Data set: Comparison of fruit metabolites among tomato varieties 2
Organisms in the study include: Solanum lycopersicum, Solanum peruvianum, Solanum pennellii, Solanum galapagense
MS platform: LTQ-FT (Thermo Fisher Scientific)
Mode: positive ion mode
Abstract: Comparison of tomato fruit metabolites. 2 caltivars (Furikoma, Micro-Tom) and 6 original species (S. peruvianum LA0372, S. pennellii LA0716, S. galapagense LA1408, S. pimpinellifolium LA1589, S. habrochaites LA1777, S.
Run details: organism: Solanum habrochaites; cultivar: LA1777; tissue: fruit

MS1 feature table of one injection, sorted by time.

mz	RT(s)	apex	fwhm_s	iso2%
236.184	2880	1.0e5	8	-
235.181	2886	6.5e5	8	-
380.035	2890	1.6e5	8	-
756.560	2896	1.2e5	330	-
236.184	2906	9.2e4	19	-
372.291	2911	1.9e5	28	-
235.181	2923	6.9e5	36	-
235.181	2936	7.5e5	8	-
235.181	2950	6.7e5	7	-
235.181	2957	7.1e5	35	-
738.510	2958	3.6e5	80	-
739.514	2963	1.5e5	80	-
235.181	2967	7.0e5	8	-
235.181	2990	7.5e5	43	-
377.043	2999	9.6e4	9	-
235.181	3008	6.7e5	9	-
236.184	3016	1.0e5	55	-
377.042	3016	9.7e4	84	-
235.181	3033	7.1e5	27	-
236.184	3034	9.6e4	47	-
235.181	3045	6.8e5	7	-
235.181	3049	7.2e5	27	-
235.181	3052	6.2e5	9	-
235.181	3074	6.8e5	20	-
714.510	3074	1.5e5	68	-
235.181	3085	6.5e5	5	-
235.181	3090	6.9e5	7	-
610.291	3092	1.3e5	9	-
610.291	3102	1.4e5	9	-
235.181	3111	7.2e5	26	-
424.322	3111	2.0e5	31	-
782.572	3123	1.2e6	62	12
235.181	3123	8.1e5	17	-
782.553	3124	1.2e5	26	11
236.184	3124	1.0e5	41	-
379.040	3124	1.0e5	242	28
377.043	3126	1.1e5	71	-
1139.661	3128	8.2e4	225	-
235.181	3140	6.8e5	7	-
235.181	3147	6.7e5	11	-
235.181	3156	6.8e5	34	-
377.043	3158	8.0e4	11	-
235.181	3166	6.5e5	9	-
377.042	3173	7.9e4	20	-
235.181	3181	6.5e5	7	-
1123.686	3186	1.7e5	191	-
236.185	3186	9.4e4	9	-
235.181	3199	6.5e5	27	-
377.042	3199	7.7e4	79	-
236.184	3217	9.1e4	47	-
235.181	3237	6.5e5	49	-
236.184	3258	9.4e4	30	-
235.181	3277	6.4e5	36	-
714.553	3285	5.9e5	29	9
235.181	3289	6.3e5	8	-
376.042	3301	8.8e5	11	-
235.182	3301	6.0e5	7	-
810.435	3301	5.6e5	7	-
376.039	3302	1.4e6	12	100
540.614	3302	4.3e5	13	-
380.033	3302	3.6e5	419	9
380.036	3302	2.4e5	9	14
379.040	3302	1.9e5	16	27
1101.704	3302	8.0e4	21	24
380.029	3302	6.8e4	10	-
609.288	3304	1.2e6	10	2
235.181	3304	5.8e5	8	-
308.002	3304	1.4e5	7	-
235.181	3306	1.0e6	10	-
810.419	3306	8.7e5	19	-
311.002	3313	6.9e4	15	-
609.288	3318	9.2e5	9	-
810.427	3318	5.6e5	6	-
308.003	3318	4.8e5	9	-
310.000	3318	4.8e5	9	-
378.039	3318	9.3e4	9	-
376.041	3319	8.6e4	8	-
235.181	3324	5.2e5	26	-
610.291	3330	3.2e5	8	-
235.181	3345	2.7e5	20	-
311.996	3347	1.2e5	9	-
235.181	3355	3.5e5	5	-
309.005	3355	8.0e4	64	-
265.954	3355	7.7e4	21	-
267.951	3355	7.2e4	37	32
235.181	3359	2.9e5	11	-
311.002	3364	7.3e4	28	-
265.955	3364	6.8e4	11	-
235.181	3367	2.6e5	12	-
311.996	3373	1.3e5	6	-
235.181	3376	2.6e5	8	-
235.181	3381	2.4e5	11	-
310.000	3396	3.4e5	8	34
610.292	3396	3.0e5	12	-
609.288	3405	8.2e5	6	-
308.003	3405	3.8e5	9	-
310.000	3405	3.6e5	6	-
235.181	3412	2.6e5	8	-
